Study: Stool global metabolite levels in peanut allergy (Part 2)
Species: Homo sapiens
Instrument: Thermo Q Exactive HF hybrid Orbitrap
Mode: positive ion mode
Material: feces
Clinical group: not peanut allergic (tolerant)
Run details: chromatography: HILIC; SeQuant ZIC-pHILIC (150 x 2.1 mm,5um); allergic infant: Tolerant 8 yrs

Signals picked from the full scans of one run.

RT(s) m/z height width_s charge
1656 94.913 1.1e5 5 -
1657 152.921 1.7e5 31 -
1657 94.947 1.3e5 8 -
1657 322.856 1.2e5 26 -
1657 298.812 1.2e5 26 -
1657 153.958 1.1e5 13 -
1658 194.877 1.4e5 13 1
1658 260.856 1.3e5 23 -
1661 216.868 5.9e5 24 -
1661 314.786 2.3e5 19 -
1661 140.918 2.1e5 14 -
1661 340.829 1.7e5 19 -
1661 278.831 1.2e5 20 -
1661 322.859 1.1e5 26 -
1662 376.786 2.3e5 18 -
1662 94.947 1.6e5 20 -
1662 180.872 1.5e5 22 -
1662 234.841 1.1e5 22 -
1664 238.875 2.6e5 23 -
1664 376.789 2.3e5 18 1
1664 438.790 1.8e5 18 1
1664 122.946 1.7e5 36 -
1664 340.831 1.4e5 19 -
1664 176.833 1.0e5 20 -
1665 298.815 1.1e5 22 -
1666 438.786 2.1e5 18 1
1666 238.876 2.0e5 24 -
1666 278.828 1.2e5 20 -
1666 194.877 1.2e5 15 -
1667 314.789 1.7e5 21 -
1667 81.989 1.1e5 23 -
1669 140.918 1.7e5 12 -
1670 171.113 1.3e5 10 -
1670 153.958 1.2e5 22 -
1671 236.184 2.3e5 32 -
1672 132.102 1.0e5 21 -
1681 137.981 1.6e5 12 -
1681 216.869 1.2e5 12 -
1682 122.946 1.3e5 10 -
1682 74.072 1.1e5 41 -
1686 213.099 1.3e5 28 -
1686 118.087 1.2e5 9 -
1691 132.102 1.3e5 40 -
1693 146.981 1.1e5 84 -
1693 200.894 1.0e5 11 -
1695 236.184 2.4e5 48 -
1697 143.040 1.5e5 14 -
1704 118.087 1.6e5 72 1
1706 143.040 1.7e5 10 -
1706 122.007 1.0e5 13 1
1707 234.077 1.4e5 24 -
1707 125.038 1.0e5 16 -
1724 132.102 1.4e5 12 -
1725 122.007 1.8e5 21 -
1726 143.040 2.0e5 18 -
1728 234.077 2.5e5 13 1
1736 122.007 1.9e5 14 -
1736 186.944 1.1e5 10 1
1743 234.077 2.5e5 26 -
1743 119.040 2.3e5 67 -
1743 125.038 1.2e5 44 -
1743 214.091 1.0e5 64 -
1745 137.984 1.6e5 44 -
1754 186.944 1.3e5 25 1
1755 141.051 1.1e5 29 1
1757 234.077 2.2e5 20 -
1762 137.984 1.7e5 21 -
1767 186.944 1.2e5 8 -
1767 202.922 1.0e5 27 -
1770 141.051 1.1e5 4 -
1771 234.077 2.5e5 28 -
1771 182.024 1.0e5 46 -
1773 236.184 2.0e5 84 -
1773 180.045 1.1e5 13 -
1779 137.984 1.9e5 12 -
1779 214.091 1.3e5 34 1
1779 141.051 1.2e5 33 -
1782 125.038 1.2e5 20 -
1787 152.129 3.1e5 175 -
1787 186.944 1.5e5 18 -
1790 118.087 1.6e5 32 1
1792 137.984 2.1e5 8 -
